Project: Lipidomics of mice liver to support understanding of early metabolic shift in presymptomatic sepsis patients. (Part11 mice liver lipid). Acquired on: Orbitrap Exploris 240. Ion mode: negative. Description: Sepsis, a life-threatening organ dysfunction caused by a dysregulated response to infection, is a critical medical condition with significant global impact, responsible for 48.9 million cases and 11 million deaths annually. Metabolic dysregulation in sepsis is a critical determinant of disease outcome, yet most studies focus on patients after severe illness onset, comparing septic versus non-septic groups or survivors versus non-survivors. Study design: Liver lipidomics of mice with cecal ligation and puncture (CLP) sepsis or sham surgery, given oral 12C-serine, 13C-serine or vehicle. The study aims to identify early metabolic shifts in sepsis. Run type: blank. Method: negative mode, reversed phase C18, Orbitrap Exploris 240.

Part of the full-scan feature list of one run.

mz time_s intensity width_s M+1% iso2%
318.023 394 2.7e4 7 - -
217.850 394 3.4e4 15 - -
578.236 394 3.4e4 5 - -
310.905 394 2.9e4 11 - -
826.752 395 3.9e4 6 - -
231.871 395 3.5e4 7 - -
440.909 395 2.9e4 25 - -
576.239 396 5.2e4 8 - -
557.227 396 4.6e4 7 - -
520.832 396 3.8e4 7 - -
452.844 396 2.7e4 20 - -
784.763 396 2.6e4 9 - -
716.778 396 3.2e4 26 - -
650.803 396 2.9e4 9 - -
348.928 396 2.7e4 6 - -
503.140 396 2.7e4 17 - -
290.934 398 5.2e4 81 - -
764.781 398 3.8e4 13 - -
309.174 398 2.7e4 8 - -
311.875 398 2.6e4 17 - -
500.844 399 3.4e4 17 - -
728.812 399 3.3e4 20 - -
352.853 400 4.7e4 5 - -
436.816 400 3.4e4 11 - -
322.845 400 2.6e4 10 - -
648.791 400 2.6e4 5 - -
690.780 401 4.1e4 12 - -
252.927 401 3.9e4 33 - -
205.988 401 3.1e4 3 - -
619.787 401 2.9e4 6 - -
312.857 401 2.4e4 22 - -
222.811 402 4.0e4 3 - -
421.842 402 2.5e4 13 - -
227.495 402 2.8e4 53 - -
520.832 403 3.9e4 6 - -
336.931 403 3.1e4 17 - -
842.735 403 2.7e4 5 - -
280.825 404 3.2e4 47 - -
427.858 404 3.1e4 44 - -
568.830 404 2.5e4 7 - -
504.864 404 3.9e4 28 - -
318.023 405 2.8e4 8 - -
326.904 405 2.6e4 13 - -
248.849 405 2.6e4 13 - -
260.932 405 2.5e4 11 - -
780.761 406 3.2e4 11 - -
300.004 406 3.0e4 16 - -
318.852 406 2.7e4 19 - -
501.859 406 2.7e4 11 - -
616.840 406 3.6e4 14 - -
263.852 406 3.6e4 34 - -
496.103 406 3.3e4 54 - -
526.848 406 2.9e4 22 - -
444.106 406 2.8e4 18 - -
241.946 407 2.7e4 14 - -
508.815 408 3.8e4 4 - -
418.071 408 3.0e4 19 - -
366.911 408 3.0e4 79 - -
706.759 408 3.0e4 18 - -
317.892 408 2.6e4 16 - -
758.768 408 3.0e4 9 - -
686.767 408 2.6e4 5 - -
219.950 409 3.6e4 12 - -
684.827 409 3.3e4 14 - -
344.885 409 2.9e4 41 - -
530.806 409 2.7e4 15 - -
729.176 409 2.5e4 5 - -
784.765 410 2.6e4 9 - -
208.936 410 2.5e4 7 - -
362.934 410 4.9e4 43 - -
416.074 410 4.1e4 35 - -
690.844 410 3.3e4 82 - -
212.954 411 2.9e4 9 - -
535.289 412 3.0e4 51 - -
352.855 412 2.7e4 6 - -
396.891 413 2.6e4 4 - -
230.766 414 3.5e4 39 - -
384.935 414 2.6e4 9 - -
912.595 416 4.2e4 11 - -
374.846 416 3.3e4 22 - -
424.843 416 2.7e4 11 - -
301.863 417 3.0e4 5 - -
784.766 417 2.8e4 4 - -
216.937 417 2.8e4 62 - -
275.824 418 3.1e4 5 - -
625.802 418 2.6e4 17 - -
842.734 418 2.7e4 7 - -
918.610 419 2.9e4 5 - -
313.968 420 5.1e4 9 - -
361.889 420 4.8e4 21 - -
239.903 420 4.7e4 9 - -
349.944 420 4.5e4 58 - -
273.827 420 3.9e4 7 - -
433.871 420 3.9e4 20 - -
351.941 420 2.6e4 7 - -
541.839 420 3.3e4 10 - -
526.849 420 3.2e4 6 - -
781.631 420 2.7e4 5 - -
396.891 420 2.4e4 9 - -
851.628 421 4.0e4 7 - -
